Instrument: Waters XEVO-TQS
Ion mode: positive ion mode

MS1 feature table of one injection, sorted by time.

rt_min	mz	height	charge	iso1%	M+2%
5.66	249.650	1.2e7	-	-	-
5.66	228.647	1.1e7	-	-	-
5.66	279.873	1.1e7	-	-	-
5.66	177.996	8.6e6	-	-	-
5.66	229.288	8.1e6	-	-	-
5.66	228.903	6.8e6	-	-	-
5.66	251.059	6.2e6	-	-	-
5.66	181.902	5.3e6	-	-	-
5.66	250.931	5.3e6	-	-	-
5.66	194.325	5.1e6	-	-	-
5.66	222.052	4.6e6	-	-	-
5.66	128.878	3.5e6	-	-	-
5.73	265.146	1.1e7	-	-	-
5.73	265.210	9.9e6	-	-	-
5.73	265.082	9.8e6	-	-	-
5.73	264.954	9.8e6	-	-	-
5.73	100.124	9.7e6	-	-	-
5.73	264.762	7.3e6	-	-	-
5.73	177.739	6.7e6	-	-	-
5.73	194.133	5.5e6	-	-	-
5.73	217.185	5.1e6	-	-	-
5.73	74.251	4.7e6	-	-	-
5.73	88.085	4.1e6	-	-	-
5.76	99.804	8.8e6	-	-	-
5.76	100.252	8.2e6	-	-	-
5.76	100.380	7.3e6	-	-	-
5.76	73.867	5.4e6	-	-	-
5.76	69.064	3.4e6	-	-	-
5.79	227.303	6.2e6	-	-	-
5.79	100.445	4.6e6	-	-	-
5.79	393.012	4.4e6	-	-	-
5.79	74.315	3.8e6	-	-	-
5.79	198.999	3.8e6	-	-	-
5.83	217.057	5.6e6	-	-	-
5.83	216.929	4.9e6	-	-	-
5.83	217.249	4.2e6	-	-	-
5.83	217.313	4.1e6	-	-	-
5.83	150.075	3.7e6	-	-	-
5.83	217.121	3.6e6	-	-	-
5.83	239.341	3.3e6	-	-	-
5.83	195.221	3.2e6	-	-	-
5.86	329.561	1.9e7	-	-	-
5.86	359.782	5.4e6	-	-	-
5.86	393.140	5.3e6	-	-	-
5.86	393.332	4.8e6	-	-	-
5.86	393.204	4.6e6	-	-	-
5.86	362.919	4.1e6	-	-	-
5.86	73.675	4.0e6	-	-	-
5.86	392.820	3.5e6	-	-	-
5.86	393.525	3.4e6	-	-	-
5.90	235.243	4.7e6	-	-	-
5.90	393.076	4.3e6	-	-	-
5.90	239.085	4.2e6	-	-	-
5.90	361.895	3.6e6	-	-	-
5.90	294.857	3.6e6	-	-	-
5.90	238.829	3.3e6	-	-	-
5.93	233.834	3.2e7	-	-	-
5.93	233.770	3.0e7	-	-	-
5.93	233.898	2.8e7	-	-	-
5.93	233.514	2.6e7	-	-	-
5.93	234.346	1.3e7	-	-	-
5.93	233.386	1.3e7	-	-	-
5.93	236.395	1.0e7	-	-	-
5.93	238.188	6.9e6	-	-	-
5.93	251.827	5.4e6	-	-	-
5.93	237.420	5.3e6	-	-	-
5.93	236.523	4.9e6	-	-	-
5.93	239.213	4.6e6	-	-	-
5.93	362.984	3.8e6	-	-	-
5.93	239.021	3.5e6	-	-	-
5.96	236.139	3.3e7	-	-	-
5.96	235.883	3.2e7	-	-	-
5.96	236.011	3.0e7	-	-	-
5.96	236.075	3.0e7	-	-	-
5.96	235.755	3.0e7	-	-	-
5.96	235.691	2.8e7	-	-	-
5.96	236.203	2.7e7	-	-	-
5.96	235.627	2.6e7	-	-	-
5.96	233.642	2.5e7	-	-	-
5.96	236.267	2.1e7	-	-	-
5.96	236.331	2.0e7	-	-	-
5.96	235.371	1.2e7	-	-	-
5.96	237.740	8.4e6	-	-	-
5.96	237.996	7.7e6	-	-	-
5.96	237.804	7.6e6	-	-	-
5.96	235.307	5.3e6	-	-	-
5.96	237.356	4.5e6	-	-	-
5.96	251.955	4.5e6	-	-	-
5.96	238.316	4.3e6	-	-	-
5.96	199.319	3.6e6	-	-	-
5.96	178.508	3.2e6	-	-	-
6.00	235.947	3.4e7	-	-	-
6.00	235.819	3.1e7	-	-	-
6.00	234.090	3.0e7	-	-	-
6.00	233.962	3.0e7	-	-	-
6.00	233.706	2.9e7	-	-	-
6.00	234.026	2.7e7	-	-	-
6.00	234.154	2.7e7	-	-	-
6.00	233.578	2.5e7	-	-	-
6.00	234.218	2.5e7	-	-	-
6.00	235.563	2.2e7	-	-	-
6.00	235.499	2.0e7	-	-	-
6.00	233.450	1.8e7	-	-	-
6.00	235.435	1.7e7	-	-	-
6.00	234.282	1.7e7	-	-	-
6.00	237.932	9.3e6	-	-	-
6.00	237.868	7.4e6	-	-	-
6.00	237.548	7.2e6	-	-	-
6.00	238.060	6.8e6	-	-	-
6.00	238.252	5.7e6	-	-	-
6.00	237.612	5.2e6	-	-	-
6.03	151.036	1.7e7	-	-	-
6.03	150.780	1.6e7	-	-	-
6.03	151.100	1.3e7	-	-	-
6.03	150.972	1.3e7	-	-	-
6.03	150.908	1.3e7	-	-	-
6.03	150.844	1.1e7	-	-	-
6.03	150.716	1.0e7	-	-	-
6.03	150.588	9.4e6	-	-	-
6.03	237.676	7.7e6	-	-	-
6.03	171.144	7.7e6	-	-	-
6.03	171.336	6.1e6	-	-	-
6.07	139.125	6.0e7	-	-	-
6.07	138.804	5.9e7	-	-	-
6.07	139.253	5.3e7	-	-	-
6.07	138.740	5.3e7	-	-	-
6.07	138.676	5.0e7	-	-	-
6.07	98.203	4.6e7	-	-	-
6.07	138.612	4.4e7	-	-	-
6.07	227.943	3.4e7	-	-	-
6.07	228.135	3.0e7	-	-	-
6.07	228.071	2.8e7	-	-	-
6.07	228.199	2.6e7	-	-	-
6.07	227.687	2.3e7	-	-	-
6.07	138.484	2.2e7	-	-	-
6.07	199.896	1.5e7	-	-	-
6.07	171.912	1.2e7	-	-	-
6.07	171.720	1.1e7	-	-	-
6.07	199.960	1.1e7	-	-	-
6.07	171.976	1.1e7	-	-	-
6.07	171.848	1.0e7	-	-	-
6.07	171.592	1.0e7	-	-	-
6.07	171.656	9.9e6	-	-	-
6.07	171.784	9.8e6	-	-	-
6.07	99.932	9.7e6	-	-	-
6.07	268.732	9.6e6	-	-	-
6.07	172.168	9.4e6	-	-	-
6.07	171.400	9.3e6	-	-	-
6.07	268.860	9.2e6	-	-	-
6.07	172.040	9.1e6	-	-	-
6.07	172.104	9.1e6	-	-	-
6.07	172.232	8.9e6	-	-	-
6.07	269.500	8.4e6	-	-	-
6.07	171.208	8.0e6	-	-	-
6.07	227.367	7.7e6	-	-	-
6.07	171.528	7.5e6	-	-	-
6.07	199.512	7.2e6	-	-	-
6.07	208.220	7.2e6	-	-	-
6.07	170.759	6.8e6	-	-	-
6.07	168.326	6.7e6	-	-	-
6.07	360.166	6.4e6	-	-	-
6.10	255.925	7.9e7	-	-	-
6.10	255.797	7.9e7	-	-	-
6.10	255.733	7.6e7	-	-	-
6.10	256.053	7.5e7	-	-	-
6.10	255.861	7.4e7	-	-	-
6.10	255.989	7.4e7	-	-	-
6.10	255.669	7.4e7	-	-	-
6.10	125.548	7.3e7	-	-	-
6.10	256.117	7.0e7	-	-	-
6.10	255.605	6.9e7	-	-	-
6.10	126.317	6.5e7	-	-	-
6.10	138.933	6.3e7	-	-	-
6.10	166.469	6.2e7	-	-	-
6.10	167.429	6.1e7	-	-	-
6.10	97.883	6.0e7	-	-	-
6.10	125.484	6.0e7	-	-	-
6.10	255.541	6.0e7	-	-	-
6.10	256.246	5.9e7	-	-	-
6.10	256.182	5.9e7	-	-	-
6.10	138.869	5.8e7	-	-	-
6.10	138.997	5.8e7	-	-	-
6.10	139.189	5.7e7	-	-	-
6.10	98.011	5.6e7	-	-	-
6.10	97.819	5.5e7	-	-	-
6.10	98.139	5.5e7	-	-	-
6.10	139.061	5.5e7	-	-	-
6.10	98.075	5.4e7	-	-	-
6.10	97.755	5.3e7	-	-	-
6.10	97.947	5.3e7	-	-	-
6.10	255.477	5.1e7	-	-	-
6.10	97.691	4.9e7	-	-	-
6.10	97.627	4.5e7	-	-	-
6.10	126.381	4.2e7	-	-	-
6.10	97.563	4.2e7	-	-	-
6.10	98.267	4.0e7	-	-	-
6.10	256.310	4.0e7	-	-	-
6.10	139.317	3.9e7	-	-	-
6.10	255.413	3.6e7	-	-	-
6.10	97.499	3.6e7	-	-	-
6.10	138.548	3.6e7	-	-	-
6.10	256.374	3.2e7	-	-	-
6.10	167.493	3.2e7	-	-	-
6.10	146.361	3.1e7	-	-	-
6.10	228.007	3.0e7	-	-	-
6.10	145.849	3.0e7	-	-	-
6.10	227.815	2.9e7	-	-	-
6.10	227.751	2.9e7	-	-	-
6.10	227.879	2.8e7	-	-	-
6.10	139.381	2.7e7	-	-	-
6.10	125.420	2.7e7	-	-	-
6.10	98.331	2.7e7	-	-	-
6.10	214.944	2.5e7	-	-	-
6.10	228.263	2.4e7	-	-	-
6.10	296.906	2.4e7	-	-	-
6.10	227.559	2.4e7	-	-	-
6.10	215.072	2.3e7	-	-	-
6.10	227.623	2.3e7	-	-	-
6.10	214.688	2.2e7	-	-	-
6.10	256.438	2.2e7	-	-	-
6.10	215.008	2.1e7	-	-	-
6.10	297.034	2.1e7	-	-	-
6.10	215.136	2.1e7	-	-	-
6.10	296.970	2.0e7	-	-	-
6.10	296.713	2.0e7	-	-	-
6.10	227.495	2.0e7	-	-	-
6.10	297.162	2.0e7	-	-	-
6.10	296.841	2.0e7	-	-	-
6.10	214.752	2.0e7	-	-	-
6.10	296.649	1.8e7	-	-	-
6.10	227.431	1.8e7	-	-	-
6.10	255.349	1.8e7	-	-	-
6.10	385.777	1.7e7	-	-	-
6.10	296.585	1.7e7	-	-	-
6.10	386.033	1.7e7	-	-	-
6.10	385.905	1.7e7	-	-	-
6.10	297.226	1.7e7	-	-	-
6.10	214.560	1.7e7	-	-	-
6.10	214.496	1.6e7	-	-	-
6.10	296.521	1.6e7	-	-	-
6.10	139.445	1.6e7	-	-	-
6.10	297.098	1.6e7	-	-	-
6.10	385.841	1.6e7	-	-	-
6.10	148.154	1.5e7	-	-	-
6.10	102.046	1.5e7	-	-	-
6.10	297.290	1.5e7	-	-	-
6.10	97.435	1.5e7	-	-	-
6.10	147.834	1.4e7	-	-	-
6.10	126.445	1.4e7	-	-	-
6.10	215.264	1.3e7	-	-	-
6.10	147.578	1.3e7	-	-	-
6.10	167.878	1.3e7	-	-	-
6.10	98.395	1.3e7	-	-	-
6.10	167.942	1.3e7	-	-	-
6.10	386.097	1.3e7	-	-	-
6.10	101.982	1.3e7	-	-	-
6.10	268.924	1.3e7	-	-	-
6.10	167.558	1.2e7	-	-	-
6.10	101.917	1.2e7	-	-	-
6.10	102.174	1.2e7	-	-	-
6.10	256.502	1.2e7	-	-	-
6.10	297.354	1.2e7	-	-	-
6.10	101.789	1.2e7	-	-	-
6.10	296.457	1.1e7	-	-	-
6.10	101.853	1.1e7	-	-	-
6.10	167.686	1.1e7	-	-	-
6.10	168.198	1.1e7	-	-	-
6.10	168.134	1.1e7	-	-	-
6.10	148.282	1.0e7	-	-	-
6.10	167.622	1.0e7	-	-	-
6.10	358.374	9.9e6	-	-	-
6.10	102.110	9.7e6	-	-	-
6.10	101.725	9.7e6	-	-	-
6.10	168.262	9.6e6	-	-	-
6.10	208.028	9.4e6	-	-	-
6.10	170.951	9.2e6	-	-	-
6.10	167.750	9.1e6	-	-	-
6.10	171.464	9.0e6	-	-	-
6.10	297.418	9.0e6	-	-	-
6.10	102.302	9.0e6	-	-	-
6.10	186.961	8.9e6	-	-	-
6.10	101.661	8.7e6	-	-	-
6.10	170.823	8.7e6	-	-	-
6.10	148.346	8.6e6	-	-	-
6.10	171.016	8.3e6	-	-	-
6.10	208.284	8.3e6	-	-	-
6.10	207.964	8.3e6	-	-	-
6.10	207.900	8.2e6	-	-	-
6.10	359.718	8.1e6	-	-	-
6.10	170.887	8.1e6	-	-	-
6.10	144.184	7.9e6	-	-	-
6.10	207.836	7.8e6	-	-	-
6.10	99.868	7.8e6	-	-	-
6.10	215.328	7.6e6	-	-	-
6.10	207.708	7.3e6	-	-	-
6.10	171.080	7.3e6	-	-	-
6.10	171.272	6.7e6	-	-	-
6.10	268.412	6.4e6	-	-	-
6.10	360.294	6.2e6	-	-	-
6.10	269.436	6.1e6	-	-	-
6.13	460.111	3.3e7	-	-	-
6.13	459.855	2.9e7	-	-	-
6.13	214.880	2.3e7	-	-	-
6.13	214.816	2.2e7	-	-	-
6.13	215.200	2.1e7	-	-	-
6.13	214.624	1.9e7	-	-	-
6.13	296.777	1.8e7	-	-	-
6.13	385.585	1.5e7	-	-	-
6.13	144.312	1.5e7	-	-	-
6.13	167.814	1.3e7	-	-	-
6.13	148.026	1.3e7	-	-	-
6.13	168.070	1.2e7	-	-	-
6.13	168.006	1.2e7	-	-	-
6.13	139.509	1.1e7	-	-	-
6.13	102.238	9.5e6	-	-	-
6.13	100.316	7.7e6	-	-	-
6.13	99.676	6.8e6	-	-	-
6.13	170.695	5.8e6	-	-	-
6.17	419.071	4.6e7	-	-	-
6.17	419.199	4.5e7	-	-	-
6.17	418.943	4.5e7	-	-	-
6.17	419.263	4.3e7	-	-	-
6.17	419.135	4.2e7	-	-	-
6.17	419.327	4.2e7	-	-	-
6.17	419.007	4.2e7	-	-	-
6.17	418.815	4.0e7	-	-	-
6.17	418.879	3.7e7	-	-	-
6.17	460.239	3.5e7	-	-	-
6.17	418.751	3.4e7	-	-	-
6.17	418.687	3.2e7	-	-	-
6.17	460.303	3.0e7	-	-	-
6.17	459.983	2.9e7	-	-	-
6.17	460.047	2.8e7	-	-	-
6.17	139.957	1.4e7	-	-	-
6.17	144.248	1.1e7	-	-	-
6.17	140.213	1.0e7	-	-	-
6.17	100.060	8.5e6	-	-	-
6.17	359.654	8.2e6	-	-	-
6.17	270.012	6.5e6	-	-	-
6.20	145.465	7.6e7	-	-	-
6.20	145.977	3.6e7	-	-	-
6.20	146.041	3.2e7	-	-	-
6.20	145.913	3.1e7	-	-	-
6.20	146.169	3.1e7	-	-	-
6.20	145.657	2.9e7	-	-	-
6.20	145.721	2.8e7	-	-	-
6.20	266.042	2.8e7	-	-	-
6.20	146.297	2.7e7	-	-	-
6.20	265.786	2.6e7	-	-	-
6.20	265.530	2.6e7	-	-	-
6.20	145.785	2.6e7	-	-	-
6.20	265.914	2.5e7	-	-	-
6.20	265.594	2.5e7	-	-	-
6.20	267.643	2.3e7	-	-	-
6.20	267.579	2.0e7	-	-	-
6.20	267.515	1.9e7	-	-	-
6.20	266.171	1.9e7	-	-	-
6.20	265.402	1.8e7	-	-	-
6.20	359.462	1.7e7	-	-	-
6.20	266.235	1.6e7	-	-	-
6.20	139.637	1.2e7	-	-	-
6.20	140.085	1.2e7	-	-	-
6.20	268.284	1.2e7	-	-	-
6.20	268.348	1.0e7	-	-	-
6.20	178.188	9.3e6	-	-	-
6.20	360.038	7.6e6	-	-	-
6.20	360.102	7.5e6	-	-	-
6.20	269.756	7.2e6	-	-	-
6.20	144.056	7.0e6	-	-	-
6.24	146.425	7.9e7	-	-	-
6.24	144.376	5.9e7	-	-	-
6.24	147.450	4.6e7	-	-	-
6.24	145.529	3.8e7	-	-	-
6.24	146.105	2.9e7	-	-	-
6.24	265.658	2.8e7	-	-	-
6.24	265.722	2.7e7	-	-	-
6.24	267.899	2.5e7	-	-	-
6.24	145.593	2.5e7	-	-	-
6.24	146.233	2.5e7	-	-	-
6.24	267.771	2.5e7	-	-	-
6.24	268.091	2.2e7	-	-	-
6.24	267.707	2.2e7	-	-	-
6.24	268.028	2.2e7	-	-	-
6.24	265.466	2.2e7	-	-	-
6.24	147.514	2.1e7	-	-	-
6.24	268.156	2.0e7	-	-	-
6.24	360.486	1.9e7	-	-	-
6.24	267.451	1.8e7	-	-	-
6.24	268.220	1.8e7	-	-	-
6.24	147.770	1.5e7	-	-	-
6.24	267.387	1.4e7	-	-	-
6.24	140.149	1.2e7	-	-	-
6.24	139.893	1.2e7	-	-	-
6.24	139.829	1.2e7	-	-	-
6.24	265.338	1.1e7	-	-	-
6.27	328.792	8.5e7	-	-	-
6.27	326.487	8.3e7	-	-	-
6.27	328.856	8.2e7	-	-	-
6.27	329.241	7.8e7	-	-	-
6.27	328.728	7.7e7	-	-	-
